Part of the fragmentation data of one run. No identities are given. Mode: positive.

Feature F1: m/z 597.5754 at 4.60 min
(214.1311; 15)
(368.1780; 25)
(397.1694; 24)
(405.1700; 29)
(405.6774; 22)
(408.1772; 100)
(409.1792; 25)
(410.1689; 16)
(426.1937; 26)
(442.1614; 25)

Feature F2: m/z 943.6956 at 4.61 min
(315.2170; 48)
(343.9201; 51)
(409.1749; 100)
(485.1957; 52)
(493.1496; 65)
(494.1604; 80)
(582.5768; 49)
(605.6968; 51)
(606.6622; 51)
(747.0434; 48)

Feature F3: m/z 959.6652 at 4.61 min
(287.0188; 48)
(408.1798; 43)
(409.1790; 100)
(435.8606; 51)
(461.8362; 57)
(493.1521; 47)
(572.1801; 50)
(578.0652; 45)
(606.0985; 49)
(688.8164; 46)

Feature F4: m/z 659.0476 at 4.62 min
(178.1215; 28)
(210.0511; 42)
(258.0620; 49)
(263.1371; 100)
(273.1068; 28)
(374.2043; 98)
(455.2148; 42)
(456.2251; 32)
(611.2515; 49)
(612.2221; 33)

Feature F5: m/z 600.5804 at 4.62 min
(153.8302; 25)
(196.9881; 31)
(217.1033; 45)
(372.0096; 33)
(408.1750; 100)
(413.4648; 26)
(426.1877; 25)
(427.1826; 34)
(455.7656; 30)
(470.9440; 29)

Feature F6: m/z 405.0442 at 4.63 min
(120.0210; 78)
(172.1285; 11)
(205.0810; 63)
(224.9023; 72)
(269.1813; 74)
(275.1670; 52)
(278.9003; 100)
(303.1163; 98)
(324.0484; 83)
(359.2573; 74)

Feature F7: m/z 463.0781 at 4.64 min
(146.0576; 33)
(147.0631; 35)
(163.0739; 24)
(173.0811; 63)
(174.9115; 24)
(189.1000; 100)
(190.1060; 25)
(346.4273; 23)
(355.1642; 50)
(435.2420; 33)

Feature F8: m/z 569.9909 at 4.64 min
(155.9730; 27)
(241.1325; 27)
(276.1650; 26)
(280.0378; 27)
(407.8427; 24)
(436.1342; 74)
(437.1192; 100)
(438.1160; 63)
(486.2087; 26)
(536.2986; 26)

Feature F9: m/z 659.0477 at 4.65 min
(112.0766; 41)
(113.0797; 37)
(124.9260; 34)
(258.0663; 52)
(263.1345; 100)
(277.1449; 41)
(301.2274; 37)
(375.2019; 54)
(611.2571; 66)
(612.2459; 52)

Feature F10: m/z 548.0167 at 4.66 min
(112.0766; 64)
(155.0155; 40)
(210.0543; 25)
(258.0610; 100)
(259.0653; 24)
(263.1374; 55)
(344.1566; 20)
(345.1654; 21)
(500.1810; 43)
(501.1854; 27)

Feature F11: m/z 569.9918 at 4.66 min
(206.0817; 16)
(264.1309; 15)
(273.0844; 19)
(280.0405; 22)
(287.1234; 15)
(298.8693; 15)
(436.1292; 100)
(437.1171; 99)
(438.1194; 43)
(439.1168; 28)

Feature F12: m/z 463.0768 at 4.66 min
(146.0605; 57)
(148.0743; 34)
(160.0751; 44)
(165.0546; 25)
(188.0768; 23)
(189.1023; 100)
(190.1036; 29)
(191.1181; 26)
(203.1103; 30)
(355.1616; 37)

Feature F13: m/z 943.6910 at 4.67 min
(254.1321; 32)
(408.1723; 27)
(479.1992; 25)
(485.2033; 100)
(486.2065; 29)
(593.1708; 27)
(675.5197; 25)
(704.0533; 29)
(788.9973; 25)
(854.0097; 29)

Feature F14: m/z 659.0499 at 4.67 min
(112.0771; 24)
(165.1032; 17)
(258.0599; 46)
(263.1364; 45)
(374.2057; 100)
(375.2119; 24)
(455.2307; 18)
(611.2498; 26)
(612.2521; 19)
(613.2424; 13)

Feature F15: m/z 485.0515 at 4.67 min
(169.0650; 54)
(184.1023; 68)
(211.0816; 100)
(212.0887; 55)
(213.0985; 85)
(216.0021; 53)
(227.8489; 73)
(246.0279; 57)
(289.2147; 68)
(316.2887; 78)

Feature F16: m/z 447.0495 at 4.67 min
(148.9960; 66)
(161.9397; 80)
(201.9296; 51)
(212.2017; 54)
(257.8355; 53)
(284.0190; 66)
(284.1499; 100)
(302.9813; 78)
(384.9103; 56)
(445.2809; 68)

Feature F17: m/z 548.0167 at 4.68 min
(112.0760; 100)
(155.0161; 51)
(210.0591; 16)
(258.0616; 72)
(260.0540; 15)
(263.1382; 62)
(264.1416; 21)
(345.1645; 24)
(500.1837; 72)
(501.1849; 23)

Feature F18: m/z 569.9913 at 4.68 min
(134.0586; 7)
(263.1397; 11)
(280.0440; 21)
(286.0049; 7)
(436.1313; 64)
(437.1176; 100)
(438.1190; 35)
(439.1222; 15)
(526.1700; 14)
(542.1218; 15)

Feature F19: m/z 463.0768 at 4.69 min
(146.0592; 67)
(160.0719; 39)
(175.0724; 23)
(189.1014; 100)
(190.1031; 36)
(191.1174; 22)
(203.0662; 28)
(232.1189; 29)
(273.1095; 23)
(355.1663; 44)

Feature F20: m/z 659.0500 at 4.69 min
(112.0755; 16)
(210.0592; 15)
(258.0603; 24)
(263.1414; 41)
(264.1424; 20)
(374.2092; 100)
(375.2063; 17)
(456.2078; 16)
(456.2364; 21)
(611.2541; 43)

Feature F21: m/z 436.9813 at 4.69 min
(106.0658; 40)
(135.0423; 54)
(157.0087; 37)
(188.0953; 81)
(189.0993; 35)
(210.0614; 78)
(237.0427; 39)
(238.1072; 48)
(258.0640; 100)
(290.9809; 39)

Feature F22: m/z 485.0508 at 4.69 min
(186.9270; 55)
(211.0807; 100)
(216.0091; 56)
(260.8195; 46)
(286.9178; 43)
(309.0358; 54)
(343.3743; 53)
(403.4814; 44)
(413.1656; 43)
(476.0068; 47)

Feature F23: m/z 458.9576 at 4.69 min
(95.0821; 50)
(158.0629; 55)
(171.0948; 57)
(173.0764; 72)
(175.1116; 47)
(189.0974; 100)
(232.1168; 48)
(295.0213; 52)
(325.0654; 73)
(326.0477; 91)

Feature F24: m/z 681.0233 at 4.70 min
(165.0547; 43)
(193.0527; 44)
(257.0718; 45)
(263.1324; 46)
(275.0996; 43)
(547.1963; 69)
(548.1757; 100)
(549.1633; 72)
(593.1379; 42)
(595.1680; 48)

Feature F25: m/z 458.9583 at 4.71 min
(147.0662; 17)
(189.1015; 18)
(273.1537; 20)
(280.0565; 18)
(325.0626; 19)
(326.0496; 100)
(327.0580; 19)
(339.1755; 18)
(381.1672; 18)
(406.9671; 17)

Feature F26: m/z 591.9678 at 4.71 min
(158.0545; 46)
(186.0492; 51)
(200.9954; 50)
(215.9993; 44)
(233.1094; 44)
(263.1114; 100)
(367.1184; 40)
(376.8624; 39)
(548.1650; 86)
(549.1584; 49)

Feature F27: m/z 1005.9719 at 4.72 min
(106.0617; 12)
(351.1367; 12)
(436.1359; 19)
(437.1207; 43)
(459.0985; 15)
(503.0775; 14)
(570.1684; 100)
(571.1713; 49)
(571.2383; 14)
(572.1641; 35)

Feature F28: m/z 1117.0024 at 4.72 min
(437.1133; 22)
(569.1519; 14)
(570.1666; 100)
(571.1675; 26)
(572.1702; 18)
(594.1514; 16)
(672.9722; 14)
(824.5934; 16)
(836.1210; 15)
(937.1712; 15)

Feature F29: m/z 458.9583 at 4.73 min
(104.0584; 20)
(124.0399; 29)
(155.0124; 20)
(221.7733; 25)
(249.1752; 21)
(323.0531; 20)
(324.0555; 22)
(325.0675; 88)
(326.0496; 100)
(327.0544; 52)

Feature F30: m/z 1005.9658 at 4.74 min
(361.1837; 6)
(378.0742; 5)
(436.1308; 23)
(437.1163; 23)
(502.1624; 5)
(570.1700; 100)
(571.1725; 44)
(572.1726; 27)
(573.1713; 11)
(582.0292; 6)

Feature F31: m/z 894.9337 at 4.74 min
(198.8080; 10)
(326.0452; 24)
(327.0545; 11)
(328.0465; 12)
(459.1020; 100)
(460.1032; 29)
(461.1029; 16)
(462.0997; 14)
(564.1957; 10)
(570.1602; 10)

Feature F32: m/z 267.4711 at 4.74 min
(101.9275; 40)
(111.0233; 46)
(127.9876; 35)
(135.0258; 48)
(139.0188; 100)
(160.0935; 43)
(188.0388; 46)
(196.9518; 37)
(207.9669; 46)
(210.1078; 39)

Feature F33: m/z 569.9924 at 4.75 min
(263.1421; 5)
(280.0399; 6)
(285.1187; 13)
(419.1151; 6)
(436.1320; 61)
(437.1190; 100)
(438.1203; 27)
(439.1152; 16)
(440.1174; 5)
(542.1481; 5)

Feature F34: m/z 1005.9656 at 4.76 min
(107.9764; 10)
(277.1315; 7)
(436.1277; 9)
(436.4923; 7)
(437.1217; 22)
(438.1237; 13)
(570.1690; 100)
(571.1719; 49)
(572.1754; 26)
(573.1666; 8)

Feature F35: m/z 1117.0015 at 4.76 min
(165.1338; 7)
(436.1289; 27)
(437.1130; 21)
(438.1294; 9)
(570.1683; 100)
(571.1717; 24)
(572.1702; 13)
(573.1636; 13)
(592.1707; 9)
(594.1525; 8)

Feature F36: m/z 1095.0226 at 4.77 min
(106.0698; 27)
(258.0596; 100)
(263.1383; 87)
(500.1892; 55)
(502.1913; 32)
(503.1707; 37)
(548.1837; 64)
(549.1893; 56)
(550.2107; 25)
(569.1134; 27)

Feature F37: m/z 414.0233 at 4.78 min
(133.0580; 13)
(137.0570; 20)
(148.0536; 45)
(175.0430; 15)
(267.0644; 44)
(284.0643; 44)
(299.0916; 100)
(300.0873; 16)
(300.0923; 21)
(311.0997; 23)

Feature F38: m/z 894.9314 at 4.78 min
(202.9943; 4)
(326.0466; 40)
(327.0498; 4)
(328.0451; 10)
(365.0597; 4)
(459.0997; 100)
(459.1726; 4)
(460.1058; 29)
(461.0970; 13)
(462.1043; 5)

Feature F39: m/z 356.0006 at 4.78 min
(148.0496; 61)
(237.0609; 53)
(241.0541; 52)
(254.0559; 46)
(267.0653; 86)
(271.0981; 62)
(283.0504; 56)
(284.0713; 61)
(299.0886; 100)
(300.0976; 56)

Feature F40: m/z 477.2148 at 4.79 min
(128.1115; 18)
(201.0000; 21)
(206.0055; 16)
(216.0009; 19)
(249.1846; 18)
(250.1776; 100)
(303.1084; 22)
(321.1219; 17)
(349.1180; 16)
(388.1641; 32)

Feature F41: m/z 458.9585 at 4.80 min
(106.0648; 14)
(228.0034; 10)
(280.0648; 9)
(281.0549; 10)
(313.3188; 10)
(325.0651; 52)
(326.0475; 100)
(327.0506; 27)
(328.0431; 22)
(359.0345; 13)

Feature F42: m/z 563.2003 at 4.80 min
(133.0281; 67)
(216.0086; 100)
(258.0624; 65)
(275.0184; 68)
(317.0465; 77)
(337.1842; 61)
(389.2606; 67)
(419.3904; 66)
(446.0496; 68)
(503.3673; 73)

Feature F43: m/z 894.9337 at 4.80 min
(286.1966; 3)
(325.0714; 6)
(326.0462; 26)
(327.0391; 7)
(328.0482; 5)
(389.0800; 4)
(439.4413; 4)
(459.0986; 100)
(460.1010; 21)
(461.0982; 9)

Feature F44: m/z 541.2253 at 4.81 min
(115.0820; 32)
(117.0848; 33)
(123.0930; 39)
(175.1326; 32)
(182.1093; 33)
(216.0067; 100)
(256.0205; 33)
(326.0614; 37)
(368.9985; 31)
(395.4777; 30)

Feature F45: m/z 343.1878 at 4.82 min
(108.1275; 10)
(133.0993; 13)
(175.9158; 10)
(183.1708; 14)
(184.1832; 13)
(240.2294; 100)
(241.1109; 10)
(241.2396; 20)
(242.2441; 16)
(244.8617; 10)

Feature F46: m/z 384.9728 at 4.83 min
(110.1004; 9)
(118.8422; 9)
(133.0288; 100)
(138.1239; 11)
(178.0073; 9)
(179.1266; 10)
(195.9615; 9)
(228.0532; 9)
(231.9985; 9)
(258.0427; 8)

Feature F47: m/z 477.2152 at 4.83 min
(243.9843; 14)
(250.1772; 100)
(257.0754; 13)
(259.0964; 13)
(272.0879; 14)
(285.1001; 13)
(288.0927; 16)
(298.0372; 13)
(303.1088; 14)
(321.1296; 22)

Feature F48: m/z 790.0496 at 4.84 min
(107.9682; 40)
(191.0312; 62)
(258.0637; 100)
(374.2006; 58)
(375.2041; 29)
(380.8329; 29)
(418.3395; 34)
(425.0568; 40)
(429.8401; 31)
(678.9795; 30)

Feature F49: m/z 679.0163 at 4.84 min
(112.0756; 40)
(125.1307; 11)
(169.0831; 10)
(182.0261; 10)
(210.0636; 17)
(258.0616; 100)
(259.0606; 16)
(260.0587; 15)
(263.1381; 87)
(264.1410; 15)

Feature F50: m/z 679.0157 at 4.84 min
(112.0768; 62)
(115.8904; 11)
(132.0315; 10)
(210.0578; 25)
(233.0750; 14)
(258.0624; 100)
(259.0637; 24)
(260.0545; 12)
(263.1392; 65)
(389.2370; 10)

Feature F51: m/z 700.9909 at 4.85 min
(250.0808; 36)
(316.0656; 34)
(411.0798; 72)
(416.1563; 36)
(545.2028; 35)
(567.1784; 45)
(568.1498; 100)
(569.1536; 43)
(569.1917; 37)
(570.1638; 37)

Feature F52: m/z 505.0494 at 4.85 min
(259.0840; 30)
(272.0864; 50)
(303.1119; 100)
(304.1240; 48)
(321.1333; 64)
(322.1292; 94)
(349.1515; 33)
(420.1162; 29)
(430.0628; 36)
(469.2912; 35)

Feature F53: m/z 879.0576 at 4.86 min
(114.0892; 6)
(136.0500; 7)
(299.0870; 16)
(299.1308; 8)
(300.0876; 9)
(440.1689; 100)
(441.1710; 45)
(442.1614; 9)
(578.4481; 8)
(691.8127; 7)

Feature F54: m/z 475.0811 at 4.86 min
(250.1797; 100)
(251.1931; 31)
(259.0929; 30)
(289.0928; 42)
(303.1118; 67)
(321.1264; 39)
(331.1158; 36)
(348.9172; 29)
(360.1276; 56)
(388.1728; 41)

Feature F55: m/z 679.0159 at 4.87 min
(112.0763; 78)
(113.0800; 11)
(155.0147; 7)
(210.0570; 15)
(258.0612; 100)
(259.0671; 25)
(260.0594; 12)
(263.1394; 75)
(264.1439; 14)
(341.0987; 8)

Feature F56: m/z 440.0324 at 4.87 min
(114.0915; 31)
(137.0581; 27)
(148.0539; 49)
(267.0664; 45)
(283.0595; 19)
(284.0659; 44)
(284.7507; 15)
(299.0897; 100)
(300.0931; 40)
(311.0874; 17)

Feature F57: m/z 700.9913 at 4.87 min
(112.0786; 30)
(283.1107; 48)
(299.0929; 31)
(372.1671; 36)
(411.0837; 51)
(439.0721; 32)
(568.1606; 100)
(569.1534; 59)
(570.1616; 32)
(655.1954; 42)

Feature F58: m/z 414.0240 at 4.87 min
(106.0678; 15)
(137.0613; 15)
(148.0573; 16)
(162.0740; 15)
(163.0466; 21)
(267.0671; 21)
(299.0912; 100)
(300.0884; 19)
(311.0893; 19)
(326.1333; 15)

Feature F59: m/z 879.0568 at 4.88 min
(102.0843; 5)
(132.9845; 5)
(266.0686; 5)
(299.0907; 18)
(320.3117; 5)
(325.0775; 5)
(440.1693; 100)
(441.1786; 14)
(442.2411; 5)
(723.2090; 5)

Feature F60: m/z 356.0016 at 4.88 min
(119.1309; 31)
(133.0213; 31)
(137.0672; 33)
(163.0459; 31)
(211.7641; 31)
(227.0654; 31)
(251.0670; 31)
(284.0744; 30)
(287.1840; 31)
(299.0893; 100)

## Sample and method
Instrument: maXis
Material: natural product library compound MLS001158477
Method: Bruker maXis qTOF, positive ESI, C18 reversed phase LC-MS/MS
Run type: standard
Data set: NIH Natural Products Library
